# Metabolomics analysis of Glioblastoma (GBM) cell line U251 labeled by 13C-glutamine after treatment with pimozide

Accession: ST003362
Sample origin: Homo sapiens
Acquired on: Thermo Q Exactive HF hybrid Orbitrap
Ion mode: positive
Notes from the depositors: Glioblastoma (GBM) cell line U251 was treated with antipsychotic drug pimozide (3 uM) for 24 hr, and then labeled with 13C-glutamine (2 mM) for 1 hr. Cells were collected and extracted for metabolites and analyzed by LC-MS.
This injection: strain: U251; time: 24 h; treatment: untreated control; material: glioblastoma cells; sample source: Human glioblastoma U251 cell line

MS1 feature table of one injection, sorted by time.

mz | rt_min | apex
336.201 | 10.08 | 4.6e5
398.237 | 10.08 | 1.9e5
324.089 | 10.08 | 1.6e5
392.226 | 10.08 | 1.5e5
302.108 | 10.08 | 7.5e5
144.032 | 10.08 | 7.1e5
167.048 | 10.08 | 4.8e5
340.195 | 10.08 | 2.6e5
324.200 | 10.08 | 2.4e5
381.223 | 10.08 | 1.9e5
351.183 | 10.08 | 1.8e5
548.268 | 10.08 | 1.7e5
502.225 | 10.08 | 1.5e5
126.022 | 10.08 | 6.0e5
203.057 | 10.08 | 4.8e5
490.226 | 10.08 | 2.3e5
171.101 | 10.08 | 2.0e5
354.211 | 10.08 | 1.8e5
86.096 | 10.08 | 1.8e5
564.260 | 10.08 | 1.7e5
477.181 | 10.08 | 1.6e5
90.055 | 10.08 | 1.5e5
290.159 | 10.09 | 2.7e5
223.053 | 10.09 | 2.3e5
410.237 | 10.09 | 1.9e5
117.138 | 10.09 | 1.8e5
61.028 | 10.09 | 4.3e5
133.086 | 10.09 | 2.7e5
197.127 | 10.09 | 1.7e5
186.042 | 10.09 | 8.6e5
82.537 | 10.09 | 4.1e5
320.206 | 10.09 | 1.5e5
306.190 | 10.09 | 2.4e5
103.006 | 10.09 | 2.0e5
162.030 | 10.10 | 2.8e5
115.075 | 10.10 | 2.8e5
380.226 | 10.10 | 2.5e5
266.159 | 10.10 | 1.8e5
489.229 | 10.10 | 1.6e5
493.226 | 10.10 | 1.5e5
119.019 | 10.10 | 6.3e5
143.035 | 10.10 | 6.2e5
377.227 | 10.10 | 2.2e5
338.216 | 10.10 | 1.5e5
419.191 | 10.10 | 3.2e5
225.072 | 10.10 | 2.9e5
365.227 | 10.10 | 2.5e5
477.231 | 10.10 | 2.3e5
439.264 | 10.10 | 2.2e5
431.188 | 10.10 | 2.2e5
279.174 | 10.10 | 1.8e5
366.210 | 10.10 | 1.6e5
204.053 | 10.11 | 4.0e5
280.175 | 10.11 | 1.9e5
103.123 | 10.11 | 1.8e5
125.024 | 10.11 | 4.3e5
163.027 | 10.11 | 3.1e5
148.112 | 10.11 | 4.4e5
109.065 | 10.11 | 2.3e5
393.223 | 10.11 | 2.2e5
447.161 | 10.11 | 1.5e5
231.083 | 10.12 | 3.0e5
164.091 | 10.12 | 2.2e5
421.253 | 10.12 | 1.6e5
101.008 | 10.12 | 1.0e6
145.016 | 10.12 | 1.9e5
419.163 | 10.12 | 1.6e5
179.040 | 10.17 | 4.4e5
130.065 | 10.17 | 3.0e5
102.115 | 10.18 | 2.2e5
104.070 | 10.19 | 1.7e5
160.045 | 10.20 | 5.9e5
233.078 | 10.20 | 3.8e5
301.104 | 10.20 | 2.2e5
197.078 | 10.20 | 2.0e5
343.114 | 10.20 | 1.6e5
183.061 | 10.20 | 4.8e5
226.164 | 10.21 | 1.7e5
169.043 | 10.21 | 9.7e5
177.112 | 10.21 | 2.0e5
221.050 | 10.22 | 4.1e5
173.128 | 10.28 | 6.9e5
192.138 | 10.29 | 4.6e5
247.053 | 10.29 | 1.7e5
152.128 | 10.33 | 1.5e5
157.083 | 10.34 | 8.6e5
236.167 | 10.38 | 4.0e5
211.094 | 10.40 | 2.0e5
283.094 | 10.42 | 1.5e5
176.074 | 10.49 | 2.9e5
143.118 | 10.49 | 2.2e5
175.086 | 10.50 | 6.5e5
209.078 | 10.53 | 1.5e5
302.195 | 10.57 | 1.7e5
184.169 | 10.59 | 2.7e5
165.112 | 10.60 | 1.6e5
208.046 | 10.62 | 1.6e5
82.537 | 10.65 | 2.7e5
90.104 | 10.67 | 1.9e5
411.269 | 10.68 | 2.3e5
395.274 | 10.68 | 3.9e5
407.274 | 10.68 | 2.7e5
423.269 | 10.68 | 2.7e5
481.311 | 10.68 | 1.6e5
73.084 | 10.68 | 1.1e6
451.300 | 10.68 | 2.1e5
349.232 | 10.69 | 1.7e5
469.311 | 10.69 | 2.0e5
361.232 | 10.69 | 1.6e5
270.154 | 10.72 | 1.6e5
136.112 | 10.72 | 2.9e5
157.170 | 10.72 | 1.1e6
261.144 | 10.79 | 2.3e5
159.091 | 10.79 | 3.8e5
118.065 | 10.80 | 1.6e5
227.079 | 10.80 | 2.1e5
146.060 | 10.80 | 2.8e5
136.061 | 10.82 | 4.2e5
361.125 | 10.82 | 2.3e5
297.201 | 10.82 | 2.1e5
277.104 | 10.84 | 4.5e5
262.134 | 10.84 | 1.7e5
270.190 | 10.84 | 1.5e5
135.101 | 10.86 | 2.7e5
275.110 | 10.93 | 2.1e5
270.154 | 10.93 | 3.2e5
253.128 | 10.93 | 2.3e5
102.091 | 10.94 | 7.6e5
148.112 | 10.95 | 6.7e5
299.088 | 10.96 | 1.5e5
207.112 | 11.04 | 8.1e5
261.144 | 11.06 | 3.5e5
148.171 | 11.10 | 2.1e5
144.065 | 11.16 | 3.4e5
192.068 | 11.16 | 8.7e5
233.102 | 11.16 | 3.6e5
255.083 | 11.16 | 1.5e5
113.115 | 11.20 | 2.2e5
130.142 | 11.21 | 6.0e5
115.088 | 11.21 | 7.6e5
172.144 | 11.21 | 6.9e5
96.080 | 11.21 | 6.8e5
432.279 | 11.21 | 1.6e5
113.746 | 11.21 | 1.8e5
114.437 | 11.21 | 1.5e5
222.112 | 11.22 | 2.1e5
79.054 | 11.22 | 1.6e5
60.064 | 11.22 | 4.7e5
60.056 | 11.23 | 5.3e5
246.127 | 11.23 | 1.8e5
147.162 | 11.24 | 8.5e5
91.524 | 11.25 | 1.6e5
182.154 | 11.31 | 2.3e5
258.662 | 11.31 | 3.5e5
178.134 | 11.35 | 3.6e5
142.159 | 11.37 | 2.6e5
240.143 | 11.38 | 4.8e5
223.117 | 11.39 | 4.2e5
384.168 | 11.39 | 1.8e5
244.154 | 11.43 | 6.1e5
173.080 | 11.45 | 2.8e5
213.073 | 11.45 | 4.5e5
178.107 | 11.48 | 6.3e5
116.070 | 11.49 | 5.7e5
305.156 | 11.49 | 5.6e5
321.130 | 11.49 | 1.8e5
226.164 | 11.49 | 1.7e5
209.138 | 11.49 | 3.7e5
279.685 | 11.51 | 2.2e5
75.092 | 11.57 | 9.2e5
72.081 | 11.58 | 4.0e5
314.180 | 11.60 | 5.8e5
196.094 | 11.73 | 2.4e5
156.102 | 11.73 | 1.6e5
174.112 | 11.73 | 1.9e5
246.122 | 11.79 | 1.5e5
147.580 | 11.90 | 2.7e5
146.582 | 11.91 | 8.5e5
125.059 | 11.93 | 2.5e5
459.222 | 11.93 | 2.1e5
345.129 | 11.93 | 4.0e5
220.118 | 11.94 | 2.5e5
164.091 | 11.95 | 2.1e5
162.600 | 11.95 | 3.8e5
301.104 | 11.95 | 2.2e5
179.038 | 11.95 | 1.5e5
247.099 | 11.96 | 4.8e5
80.172 | 11.96 | 1.9e5
253.104 | 11.96 | 1.9e5
104.070 | 11.96 | 1.7e5
127.464 | 11.96 | 1.6e5
364.701 | 11.96 | 2.5e5
124.075 | 11.96 | 2.3e5
127.217 | 11.96 | 1.7e5
249.096 | 11.96 | 1.6e5
283.094 | 11.96 | 1.6e5
80.169 | 11.96 | 1.5e5
126.966 | 11.97 | 1.9e5
120.102 | 11.97 | 2.3e5
225.052 | 11.98 | 1.8e5
